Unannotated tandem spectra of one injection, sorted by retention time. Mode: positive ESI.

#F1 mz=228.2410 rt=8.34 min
|m/z|rel. int.|
|---|---|
|148.907|100|
|189.930|48|
|189.940|45|
|101.966|33|
|158.953|26|
|149.075|25|
|72.043|24|
|211.111|23|
|83.083|23|
|102.092|23|
|109.101|21|
|186.144|20|
|217.101|20|
|121.071|19|

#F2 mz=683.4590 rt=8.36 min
|m/z|rel. int.|
|---|---|
|184.072|100|

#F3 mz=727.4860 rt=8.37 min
|m/z|rel. int.|
|---|---|
|636.427|100|
|712.417|64|

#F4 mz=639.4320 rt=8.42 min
|m/z|rel. int.|
|---|---|
|625.448|100|
|623.500|87|
|624.433|76|
|623.435|73|
|273.187|70|
|561.103|68|
|463.120|66|
|234.908|58|
|291.196|49|
|335.260|49|
|133.088|46|
|313.273|41|
|545.126|41|
|184.074|38|

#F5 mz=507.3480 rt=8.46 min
|m/z|rel. int.|
|---|---|
|371.162|100|
|426.143|69|
|424.144|66|
|425.150|56|
|195.005|48|
|372.166|24|
|313.272|22|
|415.221|21|
|489.354|19|
|428.139|16|
|176.992|16|
|491.310|15|
|385.116|13|
|427.134|13|

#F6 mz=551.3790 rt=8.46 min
|m/z|rel. int.|
|---|---|
|371.163|100|
|509.326|80|
|510.321|74|
|133.091|33|
|89.061|24|
|169.100|23|
|535.467|22|
|199.133|22|
|535.428|22|
|371.189|20|
|177.113|19|
|385.372|18|
|464.182|17|
|512.336|17|

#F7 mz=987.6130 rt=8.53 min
|m/z|rel. int.|
|---|---|
|985.548|100|

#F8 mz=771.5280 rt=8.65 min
|m/z|rel. int.|
|---|---|
|609.451|100|
|610.453|40|
|611.460|10|
|184.074|9|
|591.440|5|
|753.491|3|
|517.405|2|
|754.489|2|
|735.480|2|

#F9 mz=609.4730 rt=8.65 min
|m/z|rel. int.|
|---|---|
|355.069|100|
|591.440|41|
|356.070|33|
|517.402|27|
|221.085|22|
|592.446|19|
|357.062|16|
|535.415|14|
|281.051|12|
|415.035|9|
|518.410|8|
|593.450|5|
|282.051|5|
|573.428|5|

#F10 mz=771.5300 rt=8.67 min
|m/z|rel. int.|
|---|---|
|609.451|100|
|610.455|43|
|611.456|12|
|591.440|6|
|184.074|6|
|753.491|4|
|517.403|4|
|735.482|3|
|612.463|2|
|592.450|2|

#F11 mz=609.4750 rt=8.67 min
|m/z|rel. int.|
|---|---|
|355.070|100|
|591.440|57|
|356.072|40|
|517.404|33|
|592.442|28|
|535.410|20|
|281.051|19|
|221.083|18|
|357.067|18|
|573.431|11|
|518.400|9|
|282.052|8|
|539.376|7|
|241.187|6|

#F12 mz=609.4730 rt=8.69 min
|m/z|rel. int.|
|---|---|
|355.069|100|
|591.440|34|
|356.070|31|
|221.083|24|
|357.070|19|
|281.052|17|
|592.450|16|
|517.400|12|
|535.413|6|
|518.416|5|
|415.040|5|
|358.074|5|
|282.051|4|
|222.088|4|

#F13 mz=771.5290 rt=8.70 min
|m/z|rel. int.|
|---|---|
|609.451|100|
|610.454|41|
|611.458|10|
|184.075|7|
|591.442|6|
|753.488|4|
|517.401|3|
|592.443|2|
|607.433|2|

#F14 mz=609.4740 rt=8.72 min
|m/z|rel. int.|
|---|---|
|355.070|100|
|591.441|78|
|356.070|37|
|517.403|37|
|592.442|27|
|535.415|24|
|221.084|24|
|357.066|19|
|518.405|19|
|281.054|16|
|415.040|10|
|573.428|9|
|499.396|8|
|351.270|7|

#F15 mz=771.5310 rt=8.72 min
|m/z|rel. int.|
|---|---|
|609.451|100|
|610.453|45|
|611.457|9|
|591.441|7|
|184.074|5|
|517.405|4|
|753.489|4|
|607.434|3|
|735.489|2|
|592.449|2|
|754.509|2|

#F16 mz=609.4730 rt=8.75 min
|m/z|rel. int.|
|---|---|
|355.071|100|
|356.070|33|
|281.052|20|
|591.443|20|
|221.085|18|
|357.069|14|
|592.451|13|
|517.406|11|
|415.036|10|
|518.403|5|
|371.111|5|
|372.164|4|
|400.981|4|
|222.084|4|

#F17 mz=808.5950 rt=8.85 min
|m/z|rel. int.|
|---|---|
|184.074|100|
|790.558|25|
|690.466|18|
|772.546|15|
|794.533|14|
|791.564|12|
|691.464|7|
|650.443|6|
|773.557|6|
|185.078|5|
|792.567|5|
|691.486|4|
|792.508|4|
|793.533|3|

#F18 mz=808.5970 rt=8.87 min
|m/z|rel. int.|
|---|---|
|184.074|100|
|790.556|31|
|690.470|17|
|772.549|16|
|794.530|14|
|791.562|14|
|650.440|13|
|691.472|7|
|185.077|6|
|651.442|6|
|773.539|5|
|773.572|4|
|650.464|3|
|792.558|3|

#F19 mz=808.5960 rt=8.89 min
|m/z|rel. int.|
|---|---|
|184.074|100|
|790.558|36|
|650.439|20|
|772.544|18|
|690.465|17|
|791.562|16|
|794.531|12|
|651.442|7|
|773.545|7|
|185.076|6|
|691.470|5|
|792.567|4|
|792.508|4|
|755.545|2|

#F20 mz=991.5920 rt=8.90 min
|m/z|rel. int.|
|---|---|
|991.558|100|
|990.537|1|
|990.607|1|

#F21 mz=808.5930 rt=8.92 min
|m/z|rel. int.|
|---|---|
|184.075|100|
|790.557|26|
|650.439|19|
|772.550|16|
|791.565|13|
|690.470|12|
|794.529|11|
|651.440|10|
|773.553|8|
|185.078|8|
|792.566|5|
|691.476|4|
|652.444|3|
|792.510|3|

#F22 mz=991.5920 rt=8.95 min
|m/z|rel. int.|
|---|---|
|645.631|100|
|713.331|97|
|948.174|68|
|555.275|62|
|649.508|60|
|964.019|60|
|550.438|55|
|742.475|54|
|505.113|52|
|551.396|52|
|679.406|52|
|657.314|51|
|873.931|50|
|125.130|49|

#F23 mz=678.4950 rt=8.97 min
|m/z|rel. int.|
|---|---|
|184.074|100|
|185.077|7|
|313.274|5|
|483.381|4|
|245.145|3|
|133.085|2|
|245.130|2|

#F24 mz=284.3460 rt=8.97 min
|m/z|rel. int.|
|---|---|
|95.086|100|
|268.978|73|

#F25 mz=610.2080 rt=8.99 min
|m/z|rel. int.|
|---|---|
|355.070|100|
|356.070|31|
|357.072|21|
|281.052|20|
|221.085|19|
|415.040|6|
|222.085|5|
|147.067|5|
|281.067|5|
|358.070|5|
|267.001|5|
|371.105|4|
|282.052|4|
|490.051|3|

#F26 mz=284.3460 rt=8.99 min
|m/z|rel. int.|
|---|---|
|240.233|100|
|268.976|91|

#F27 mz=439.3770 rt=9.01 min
|m/z|rel. int.|
|---|---|
|219.175|100|
|220.179|23|
|205.160|13|
|201.164|11|
|175.151|11|
|421.343|10|
|147.117|10|
|357.151|8|
|121.101|6|
|109.104|6|
|187.149|5|
|83.085|5|
|123.082|5|
|135.119|4|

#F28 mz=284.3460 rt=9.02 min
|m/z|rel. int.|
|---|---|
|268.974|100|
|81.072|61|
|147.115|60|
|135.116|56|
|109.102|52|
|240.232|51|
|147.125|50|

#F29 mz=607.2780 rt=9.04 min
|m/z|rel. int.|
|---|---|
|355.071|100|
|221.085|23|
|356.071|21|
|579.261|17|
|547.234|14|
|281.047|12|
|548.237|8|
|371.161|6|
|281.060|6|
|580.257|6|
|415.035|5|
|371.100|5|

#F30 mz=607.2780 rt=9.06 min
|m/z|rel. int.|
|---|---|
|355.071|100|
|356.072|24|
|221.084|18|
|281.050|18|
|579.262|9|
|371.162|7|
|489.058|5|
|547.238|5|
|147.066|4|
|415.030|4|
|400.982|3|
|267.000|3|
|577.121|3|
|282.052|3|

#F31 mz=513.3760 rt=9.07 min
|m/z|rel. int.|
|---|---|
|397.273|100|
|497.379|98|
|413.263|88|
|329.207|81|
|481.327|77|
|482.337|57|
|495.353|52|
|259.153|50|
|414.271|48|
|340.296|47|
|297.183|40|
|313.271|38|
|477.334|37|
|313.218|35|

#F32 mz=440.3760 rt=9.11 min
|m/z|rel. int.|
|---|---|
|425.343|100|
|423.361|84|
|109.101|67|
|421.345|60|
|219.175|57|
|424.358|48|
|177.164|42|
|137.131|42|
|97.101|39|
|215.183|38|
|203.184|36|
|201.165|35|
|191.179|34|
|426.345|34|

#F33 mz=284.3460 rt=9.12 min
|m/z|rel. int.|
|---|---|
|268.978|100|
|121.105|65|

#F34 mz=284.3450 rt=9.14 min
|m/z|rel. int.|
|---|---|
|268.983|100|
|201.204|93|
|243.251|53|

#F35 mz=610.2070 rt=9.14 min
|m/z|rel. int.|
|---|---|
|355.071|100|
|356.072|39|
|221.086|25|
|357.068|21|
|281.050|16|
|358.065|8|
|267.001|5|
|222.088|5|
|415.038|5|
|400.984|5|
|371.105|4|
|282.050|4|
|489.051|4|
|147.067|3|

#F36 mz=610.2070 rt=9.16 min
|m/z|rel. int.|
|---|---|
|355.071|100|
|356.072|41|
|221.085|24|
|357.068|20|
|281.052|17|
|415.033|6|
|222.087|5|
|489.056|4|
|282.056|4|
|371.105|4|
|358.068|4|
|400.985|3|
|578.128|3|
|147.064|3|

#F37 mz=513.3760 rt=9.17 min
|m/z|rel. int.|
|---|---|
|381.275|100|
|413.266|94|
|481.327|88|
|397.268|32|
|482.332|30|
|463.323|30|
|395.257|29|
|495.320|24|
|479.343|23|
|398.279|23|
|414.277|22|
|354.176|21|
|379.258|21|
|245.151|20|

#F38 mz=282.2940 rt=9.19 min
|m/z|rel. int.|
|---|---|
|200.202|100|
|95.087|17|
|247.243|14|
|147.119|13|
|135.114|11|
|201.203|10|
|109.102|9|
|242.250|9|
|71.086|9|
|137.134|9|
|266.992|8|
|199.924|6|
|266.254|6|
|69.072|6|

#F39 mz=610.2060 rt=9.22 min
|m/z|rel. int.|
|---|---|
|355.070|100|
|356.071|36|
|221.085|25|
|357.068|23|
|281.051|13|
|415.036|5|
|358.069|5|
|371.100|4|
|489.054|4|
|222.083|4|
|400.986|4|
|266.999|4|
|147.067|3|
|283.049|3|

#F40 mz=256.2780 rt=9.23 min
|m/z|rel. int.|
|---|---|
|102.091|100|
|175.149|75|
|88.077|68|
|136.936|59|
|241.194|48|
|145.103|44|
|177.130|39|
|185.135|33|
|116.109|29|
|201.165|27|
|161.134|26|
|93.071|25|
|240.271|22|
|95.089|22|

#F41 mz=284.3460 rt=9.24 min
|m/z|rel. int.|
|---|---|
|268.981|100|
|95.087|86|

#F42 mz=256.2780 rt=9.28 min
|m/z|rel. int.|
|---|---|
|175.148|100|
|136.930|57|
|201.166|44|
|135.086|44|
|109.104|35|
|240.275|34|
|71.050|32|
|144.140|31|
|105.074|31|
|187.148|30|
|240.262|28|
|173.135|28|
|119.089|25|
|199.146|24|

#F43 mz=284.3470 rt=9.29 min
|m/z|rel. int.|
|---|---|
|268.978|100|

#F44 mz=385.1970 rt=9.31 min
|m/z|rel. int.|
|---|---|
|366.331|100|
|372.272|81|
|367.345|76|
|370.254|75|
|348.331|68|
|245.181|56|
|329.258|54|
|344.239|50|
|97.106|49|
|149.026|49|
|135.115|47|
|324.331|40|
|358.259|38|
|111.119|38|

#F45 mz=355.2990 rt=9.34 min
|m/z|rel. int.|
|---|---|
|341.013|100|
|336.326|67|
|266.999|63|
|337.334|49|
|95.085|35|
|256.264|33|
|296.296|26|
|204.088|26|
|244.143|26|
|256.253|20|
|181.090|20|
|137.133|20|
|209.125|20|
|341.058|18|

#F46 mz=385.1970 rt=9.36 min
|m/z|rel. int.|
|---|---|
|181.051|100|
|326.966|72|
|369.412|67|
|372.266|55|
|370.254|51|
|324.322|50|
|347.247|50|
|302.211|49|
|255.202|49|
|275.030|48|
|149.134|47|
|276.191|45|
|245.187|42|
|83.085|40|

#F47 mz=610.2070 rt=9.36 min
|m/z|rel. int.|
|---|---|
|355.071|100|
|356.072|33|
|357.068|23|
|221.084|21|
|281.052|17|
|335.257|15|
|593.458|14|
|259.205|11|
|333.245|8|
|415.034|7|
|222.085|5|
|519.424|5|
|282.054|4|
|594.461|4|

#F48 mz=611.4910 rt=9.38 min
|m/z|rel. int.|
|---|---|
|355.070|100|
|356.071|89|
|335.257|62|
|357.070|51|
|593.455|46|
|259.206|45|
|333.242|43|
|221.086|29|
|358.070|27|
|594.458|21|
|241.194|19|
|281.051|18|
|336.263|18|
|222.085|15|

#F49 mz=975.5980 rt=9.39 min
|m/z|rel. int.|
|---|---|
|975.563|100|
|974.552|2|
|975.659|1|

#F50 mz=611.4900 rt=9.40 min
|m/z|rel. int.|
|---|---|
|355.070|100|
|356.071|99|
|335.260|64|
|357.068|56|
|593.456|51|
|259.206|48|
|333.244|40|
|241.196|26|
|221.084|25|
|336.261|21|
|594.454|19|
|358.069|18|
|282.055|17|
|281.051|17|

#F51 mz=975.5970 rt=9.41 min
|m/z|rel. int.|
|---|---|
|975.563|100|
|974.543|2|
|975.733|1|

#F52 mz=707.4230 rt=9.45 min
|m/z|rel. int.|
|---|---|
|707.396|100|
|707.492|7|
|707.165|4|
|706.511|2|
|707.548|1|

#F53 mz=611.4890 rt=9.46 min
|m/z|rel. int.|
|---|---|
|355.070|100|
|356.069|80|
|357.067|68|
|221.085|27|
|335.256|26|
|281.052|23|
|593.459|20|
|333.241|17|
|259.204|17|
|222.086|14|
|358.067|14|
|519.421|11|
|283.049|10|
|282.053|10|

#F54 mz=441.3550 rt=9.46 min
|m/z|rel. int.|
|---|---|
|207.174|100|
|341.019|78|
|285.184|35|
|301.178|30|
|83.087|21|
|123.120|17|
|208.176|15|
|315.231|15|
|129.058|13|
|121.101|13|
|219.177|13|
|175.150|12|
|73.047|12|
|275.166|12|

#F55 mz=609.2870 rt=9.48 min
|m/z|rel. int.|
|---|---|
|355.070|100|
|591.258|49|
|356.070|26|
|549.248|25|
|221.086|20|
|592.261|19|
|357.068|18|
|281.051|17|
|550.250|16|
|548.243|11|
|335.256|9|
|531.240|9|
|593.451|8|
|259.204|7|

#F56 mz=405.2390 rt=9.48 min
|m/z|rel. int.|
|---|---|
|366.373|100|
|391.205|68|
|327.174|67|
|284.294|35|
|367.377|27|
|392.209|22|
|328.176|18|
|301.159|13|
|285.299|9|
|105.070|9|
|249.128|8|
|313.158|5|
|302.160|4|
|191.178|3|

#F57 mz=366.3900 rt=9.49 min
|m/z|rel. int.|
|---|---|
|284.295|100|
|199.966|33|
|285.298|20|
|326.965|6|
|200.967|3|
|201.958|3|
|166.988|3|
|324.985|2|
|286.302|2|
|326.345|2|

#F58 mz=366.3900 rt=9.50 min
|m/z|rel. int.|
|---|---|
|284.294|100|
|199.966|22|
|285.298|18|
|201.961|2|

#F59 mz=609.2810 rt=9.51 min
|m/z|rel. int.|
|---|---|
|355.069|100|
|356.071|28|
|221.084|24|
|281.051|16|
|357.069|16|
|415.037|6|
|222.084|5|
|282.052|5|
|591.262|4|
|371.102|4|
|400.984|4|
|592.273|3|
|549.252|3|
|489.058|3|

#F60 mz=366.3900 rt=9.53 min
|m/z|rel. int.|
|---|---|
|284.294|100|
|285.298|21|
|199.966|17|
|326.965|4|

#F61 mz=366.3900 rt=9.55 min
|m/z|rel. int.|
|---|---|
|284.295|100|
|285.298|19|
|199.965|10|
|326.965|4|
|286.300|2|

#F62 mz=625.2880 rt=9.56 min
|m/z|rel. int.|
|---|---|
|565.246|100|
|538.254|76|
|566.249|71|
|609.450|70|
|607.254|52|
|335.255|42|
|527.111|30|
|581.276|22|
|610.450|21|
|349.235|20|
|521.249|20|
|567.247|18|
|275.200|16|
|582.276|16|

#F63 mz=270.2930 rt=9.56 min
|m/z|rel. int.|
|---|---|
|158.154|100|
|71.085|18|
|159.158|11|
|57.071|4|
|228.231|3|
|159.148|2|

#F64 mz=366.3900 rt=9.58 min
|m/z|rel. int.|
|---|---|
|284.295|100|
|285.298|20|
|199.965|7|
|286.300|2|

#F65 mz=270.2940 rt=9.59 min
|m/z|rel. int.|
|---|---|
|158.155|100|
|71.086|15|
|159.157|12|
|57.069|4|

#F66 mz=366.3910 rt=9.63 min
|m/z|rel. int.|
|---|---|
|284.295|100|
|285.298|21|
|199.966|3|
|284.344|3|

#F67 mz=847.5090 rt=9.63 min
|m/z|rel. int.|
|---|---|
|847.481|100|
|846.484|3|
|847.625|1|

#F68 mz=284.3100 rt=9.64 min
|m/z|rel. int.|
|---|---|
|268.978|100|
|88.076|43|
|102.092|40|
|172.172|26|

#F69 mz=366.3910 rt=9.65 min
|m/z|rel. int.|
|---|---|
|284.295|100|
|285.299|20|
|284.344|3|
|199.966|3|

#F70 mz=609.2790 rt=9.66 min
|m/z|rel. int.|
|---|---|
|609.271|100|
|355.070|25|
|591.259|18|
|356.071|7|
|592.262|7|
|221.084|6|
|357.067|4|
|281.050|4|
|549.247|3|
|531.239|3|
|593.267|2|
|550.253|2|
|559.235|1|
|415.035|1|

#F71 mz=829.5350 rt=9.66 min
|m/z|rel. int.|
|---|---|
|184.075|100|

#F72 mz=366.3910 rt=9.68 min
|m/z|rel. int.|
|---|---|
|284.295|100|
|285.299|19|
|199.967|4|
|284.344|3|

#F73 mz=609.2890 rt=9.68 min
|m/z|rel. int.|
|---|---|
|355.070|100|
|591.260|67|
|356.071|32|
|592.264|26|
|221.085|19|
|357.069|17|
|281.052|14|
|549.251|11|
|531.240|10|
|550.250|9|
|593.266|7|
|559.232|6|
|415.036|6|
|548.245|6|

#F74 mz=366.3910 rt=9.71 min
|m/z|rel. int.|
|---|---|
|284.295|100|
|285.298|21|
|199.966|8|
|326.967|6|
|286.302|2|

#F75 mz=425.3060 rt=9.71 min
|m/z|rel. int.|
|---|---|
|385.178|100|
|386.179|23|
|315.122|14|
|301.138|11|
|365.196|5|
|387.174|5|
|341.018|4|
|343.127|4|

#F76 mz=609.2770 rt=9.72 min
|m/z|rel. int.|
|---|---|
|355.070|100|
|609.271|35|
|356.071|30|
|221.085|22|
|281.051|20|
|357.069|19|
|415.038|7|
|591.259|6|
|489.057|5|
|222.087|5|
|282.053|4|
|371.102|4|
|577.127|4|
|133.086|3|

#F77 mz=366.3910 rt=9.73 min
|m/z|rel. int.|
|---|---|
|284.295|100|
|199.966|25|
|285.298|20|
|326.969|11|
|324.985|3|
|327.970|3|
|328.962|2|
|200.970|2|

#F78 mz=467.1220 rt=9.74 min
|m/z|rel. int.|
|---|---|
|385.178|100|
|386.182|23|
|425.320|10|
|427.246|10|

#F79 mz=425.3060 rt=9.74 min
|m/z|rel. int.|
|---|---|
|385.178|100|
|386.181|24|
|315.119|9|
|271.206|9|
|365.193|8|
|343.134|6|
|301.139|6|
|387.173|6|
|239.240|3|
|287.207|3|
|109.101|3|
|409.346|3|

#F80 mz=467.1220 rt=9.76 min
|m/z|rel. int.|
|---|---|
|385.179|100|
|386.181|26|
|425.317|9|
|387.179|9|

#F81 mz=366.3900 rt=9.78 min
|m/z|rel. int.|
|---|---|
|284.295|100|
|199.966|73|
|326.968|40|
|285.298|19|
|327.967|13|
|324.988|13|
|201.962|8|
|328.969|7|
|200.970|7|
|324.322|6|
|268.914|4|
|166.989|4|
|325.983|3|
|95.087|3|

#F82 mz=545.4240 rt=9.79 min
|m/z|rel. int.|
|---|---|
|385.180|100|
|505.137|61|
|142.949|44|
|505.436|37|
|487.123|27|
|507.360|22|
|369.205|18|
|504.466|18|
|83.087|17|
|503.463|15|
|386.191|15|
|463.181|14|

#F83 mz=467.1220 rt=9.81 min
|m/z|rel. int.|
|---|---|
|385.178|100|
|386.180|22|
|387.180|9|
|427.244|7|
|425.321|6|

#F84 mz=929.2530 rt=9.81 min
|m/z|rel. int.|
|---|---|
|507.403|100|
|313.272|49|
|733.356|46|
|508.412|36|
|373.096|24|
|432.088|24|
|413.213|22|

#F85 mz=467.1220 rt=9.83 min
|m/z|rel. int.|
|---|---|
|385.178|100|
|386.182|25|
|425.323|9|
|387.179|7|
|425.211|6|

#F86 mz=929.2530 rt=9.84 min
|m/z|rel. int.|
|---|---|
|357.071|100|
|733.349|79|
|431.187|77|
|372.105|75|
|734.363|71|
|431.084|68|
|373.099|68|

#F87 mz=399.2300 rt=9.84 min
|m/z|rel. int.|
|---|---|
|156.139|100|
|199.073|54|
|243.070|42|
|300.145|29|
|357.150|28|
|299.163|26|
|311.292|23|

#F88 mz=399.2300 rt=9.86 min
|m/z|rel. int.|
|---|---|
|199.074|100|
|156.139|86|
|299.162|52|
|357.147|52|
|243.070|36|
|358.150|32|
|283.266|32|
|171.139|28|
|311.291|26|
|283.254|26|
|300.862|19|

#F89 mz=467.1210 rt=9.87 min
|m/z|rel. int.|
|---|---|
|385.179|100|
|386.183|19|
|427.358|13|
|409.345|9|
|425.328|7|
|157.089|5|
|425.210|4|
|371.163|4|

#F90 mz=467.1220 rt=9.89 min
|m/z|rel. int.|
|---|---|
|385.178|100|
|386.182|26|
|425.325|11|
|425.212|7|
|157.090|7|
|426.323|7|
|387.177|7|
|427.241|5|
|427.356|5|
|429.264|4|
|429.302|4|

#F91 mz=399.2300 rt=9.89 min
|m/z|rel. int.|
|---|---|
|199.073|100|
|357.148|66|
|283.264|44|
|299.160|43|
|156.139|36|
|358.150|34|
|180.904|24|
|57.069|20|
|171.140|17|
|311.292|16|
|341.014|16|
|101.097|16|
|282.850|16|
|243.069|15|

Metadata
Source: Camellia sinensis
This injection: material: green tea
Study: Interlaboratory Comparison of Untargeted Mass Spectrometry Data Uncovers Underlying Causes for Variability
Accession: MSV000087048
